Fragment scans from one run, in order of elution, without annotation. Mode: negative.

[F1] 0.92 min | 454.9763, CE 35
strong (>30%): 96.9694 259.0224
medium (5-30%): 78.9588
weak (<5%): 138.9799 168.9905 199.0010 356.9992

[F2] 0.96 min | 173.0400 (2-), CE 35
strong (>30%): 78.9587 96.9693
medium (5-30%): 111.0813 136.8625
weak (<5%): 51.4960 69.5057 70.9501 72.9927 74.1267 77.5525 81.3578 111.5948 115.6308 120.3507 125.6715 135.4278 137.1417

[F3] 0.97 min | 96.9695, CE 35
strong (>30%): 78.9588
medium (5-30%): 96.9693
weak (<5%): 79.9570

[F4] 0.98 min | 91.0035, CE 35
strong (>30%): 51.9492 64.1434 66.4520 67.2522 76.5291

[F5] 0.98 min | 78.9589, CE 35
strong (>30%): 78.9588
weak (<5%): 62.9638

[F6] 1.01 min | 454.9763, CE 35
strong (>30%): 96.9693 259.0223
medium (5-30%): 78.9588
weak (<5%): 101.0242 138.9799 168.9904 199.0011 260.0258 356.9991

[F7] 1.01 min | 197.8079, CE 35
strong (>30%): 78.9588 160.8418 162.8388 197.8078
weak (<5%): 80.9630 96.9694 98.9557 98.9735 167.0112

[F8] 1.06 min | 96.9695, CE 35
strong (>30%): 78.9588
medium (5-30%): 96.9693
weak (<5%): 79.9571

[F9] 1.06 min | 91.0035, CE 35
strong (>30%): 54.0913 64.4233 71.6172 75.0910 77.2576 78.3570

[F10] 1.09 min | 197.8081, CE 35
strong (>30%): 160.8419 162.8389 197.8078
weak (<5%): 78.9588

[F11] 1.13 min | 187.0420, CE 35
strong (>30%): 78.9588 96.9693 115.0205
medium (5-30%): 108.0200 151.0258 187.0416
weak (<5%): 71.0136 88.9877 89.0241

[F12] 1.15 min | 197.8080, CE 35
strong (>30%): 160.8418 162.8389 197.8077
medium (5-30%): 78.9588
weak (<5%): 96.9695 98.9735 167.0111

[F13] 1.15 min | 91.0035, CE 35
strong (>30%): 56.3037 58.7442 65.2760 79.1750 85.2832

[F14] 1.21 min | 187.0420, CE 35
strong (>30%): 78.9588 96.9693 115.0205 151.0258
medium (5-30%): 108.0200 187.0416
weak (<5%): 71.0136 89.0241

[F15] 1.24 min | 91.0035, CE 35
strong (>30%): 56.3322 58.7143 64.0093 64.2050 72.4717 78.7564

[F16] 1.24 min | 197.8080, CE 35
strong (>30%): 160.8418 162.8389 197.8078
medium (5-30%): 78.9588
weak (<5%): 167.0111

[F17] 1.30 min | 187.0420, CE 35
strong (>30%): 78.9588 96.9693 115.0205
medium (5-30%): 108.0200 151.0258 187.0416
weak (<5%): 71.0135 89.0241

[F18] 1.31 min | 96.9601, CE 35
strong (>30%): 78.9588
medium (5-30%): 96.9598
weak (<5%): 79.9571

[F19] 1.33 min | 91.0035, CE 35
strong (>30%): 65.9713 72.9930 82.9314

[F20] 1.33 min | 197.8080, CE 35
strong (>30%): 160.8418 162.8389 197.8078
medium (5-30%): 78.9588
weak (<5%): 167.0114

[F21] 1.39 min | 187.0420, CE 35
strong (>30%): 78.9588 96.9693
medium (5-30%): 115.0205 151.0259 187.0417
weak (<5%): 88.9878 108.0200

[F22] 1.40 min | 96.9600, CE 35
strong (>30%): 78.9588
medium (5-30%): 96.9598
weak (<5%): 79.9570

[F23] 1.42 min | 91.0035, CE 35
strong (>30%): 54.9549 67.0865 74.5214 74.8239 83.1399 87.4559

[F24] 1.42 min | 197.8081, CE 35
strong (>30%): 160.8418 162.8388 197.8078
medium (5-30%): 78.9588

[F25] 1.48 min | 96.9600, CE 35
strong (>30%): 78.9588
medium (5-30%): 79.9571 96.9598

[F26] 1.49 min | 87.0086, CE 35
strong (>30%): 87.0084
medium (5-30%): 61.4197 63.7067 73.8833 79.6044

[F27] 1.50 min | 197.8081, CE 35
strong (>30%): 160.8418 162.8389 197.8078
weak (<5%): 78.9588

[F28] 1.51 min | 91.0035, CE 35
strong (>30%): 53.3891 55.2831 60.1716 65.0602 72.9929 75.6362 80.3671 88.7187

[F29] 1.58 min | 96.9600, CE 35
strong (>30%): 78.9588 96.9598
medium (5-30%): 79.9571

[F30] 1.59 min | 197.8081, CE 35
strong (>30%): 160.8419 162.8389 197.8078
weak (<5%): 78.9588

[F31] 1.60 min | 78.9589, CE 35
strong (>30%): 78.9588
weak (<5%): 58.6845 64.9309

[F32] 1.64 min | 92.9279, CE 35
strong (>30%): 92.9277
medium (5-30%): 50.0603 64.9124 73.0646

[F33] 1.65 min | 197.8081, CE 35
strong (>30%): 160.8418 162.8389 197.8078
weak (<5%): 78.9588

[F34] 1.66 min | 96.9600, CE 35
strong (>30%): 78.9588 96.9598
medium (5-30%): 79.9571

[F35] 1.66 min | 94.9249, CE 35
strong (>30%): 94.9247
medium (5-30%): 62.9637 67.0298 75.9035

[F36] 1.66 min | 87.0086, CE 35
strong (>30%): 87.0084
medium (5-30%): 50.4987 60.6623 65.6210 68.0697 72.4528 80.5563 83.7304 87.0060

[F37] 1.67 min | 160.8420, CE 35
strong (>30%): 61.9882 71.0136 92.9279 115.0206 116.9282 160.8420
medium (5-30%): 59.0136 73.0293 83.0695 85.0294 95.0817 113.0410

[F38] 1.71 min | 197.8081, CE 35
strong (>30%): 160.8419 162.8389 197.8078
weak (<5%): 78.9588

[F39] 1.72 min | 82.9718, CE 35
strong (>30%): 52.0366 66.9590 76.0228

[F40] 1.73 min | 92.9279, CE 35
strong (>30%): 92.9277
medium (5-30%): 56.6368 57.2786 68.6720 73.7882 75.2659 77.4313 89.6049

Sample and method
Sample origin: Homo sapiens
Acquired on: Thermo Fusion Tribrid Orbitrap
Material: colon biopsy
Treatment: before FMT-AID
Clinical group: ulcerative colitis
Run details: sample source: Biopsy; factor: Pre-FMT
Title: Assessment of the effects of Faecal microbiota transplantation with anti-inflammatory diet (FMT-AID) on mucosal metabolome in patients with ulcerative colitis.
